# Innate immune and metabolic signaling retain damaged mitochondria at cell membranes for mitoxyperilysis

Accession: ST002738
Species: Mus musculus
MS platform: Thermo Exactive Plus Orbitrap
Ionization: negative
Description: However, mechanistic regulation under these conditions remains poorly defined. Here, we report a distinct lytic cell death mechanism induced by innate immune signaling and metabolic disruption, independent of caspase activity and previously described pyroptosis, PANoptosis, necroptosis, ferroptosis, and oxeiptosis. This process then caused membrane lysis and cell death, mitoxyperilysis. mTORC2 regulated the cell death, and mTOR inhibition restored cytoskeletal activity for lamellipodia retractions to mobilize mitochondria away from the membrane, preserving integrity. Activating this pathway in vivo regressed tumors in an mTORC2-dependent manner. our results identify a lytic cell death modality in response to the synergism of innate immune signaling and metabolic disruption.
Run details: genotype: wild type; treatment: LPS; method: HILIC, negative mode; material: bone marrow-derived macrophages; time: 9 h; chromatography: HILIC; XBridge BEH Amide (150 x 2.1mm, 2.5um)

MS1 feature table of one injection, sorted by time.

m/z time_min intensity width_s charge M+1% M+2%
629.7166 20.18 6.8e5 10 2 56 -
328.1489 20.18 3.8e5 12 1 12 -
888.2898 20.18 1.1e5 12 - - -
156.9123 20.18 7.4e4 32 - - -
410.1520 20.18 7.1e4 10 - - -
288.1311 20.18 6.8e4 12 - - -
197.0932 20.18 5.6e4 51 - - -
246.1458 20.22 9.8e5 17 1 10 -
236.0652 20.22 3.0e5 58 - - -
143.9913 20.22 2.9e5 48 - - -
99.0064 20.22 2.8e5 108 - - -
202.1198 20.22 6.8e4 17 - - -
180.9569 20.22 6.2e4 41 - - -
260.9982 20.22 5.5e4 27 - - -
746.2856 20.26 1.2e6 10 1 33 -
265.0746 20.26 2.9e5 53 1 10 -
650.7216 20.26 2.8e5 12 2 51 -
342.1395 20.26 2.0e5 12 - - -
691.7249 20.26 1.1e5 10 - - -
803.2790 20.26 1.0e5 10 - - -
144.0665 20.26 4.2e4 24 - - -
298.1383 20.30 3.2e5 10 - - -
769.2632 20.30 2.4e5 10 3 128 -
301.1629 20.30 1.6e5 12 - - -
458.2368 20.30 1.5e5 15 - - -
559.7232 20.30 1.1e5 10 2 51 -
701.2465 20.30 1.0e5 10 - - -
469.1675 20.30 6.7e4 12 - - -
216.1354 20.34 1.0e6 12 1 7 -
230.1257 20.34 1.7e5 15 - - -
130.0874 20.34 7.2e4 190 - - -
844.2843 20.34 6.5e4 10 - - -
135.0300 20.34 5.8e4 89 - - -
741.0024 20.34 4.9e4 12 - - -
243.0419 20.34 4.2e4 10 - - -
296.1227 20.38 3.8e5 10 - - -
118.0510 20.38 1.8e5 32 - - -
104.0354 20.38 1.4e5 27 - - -
337.0009 20.38 6.5e4 45 - - -
92.9280 20.38 4.2e4 22 - - -
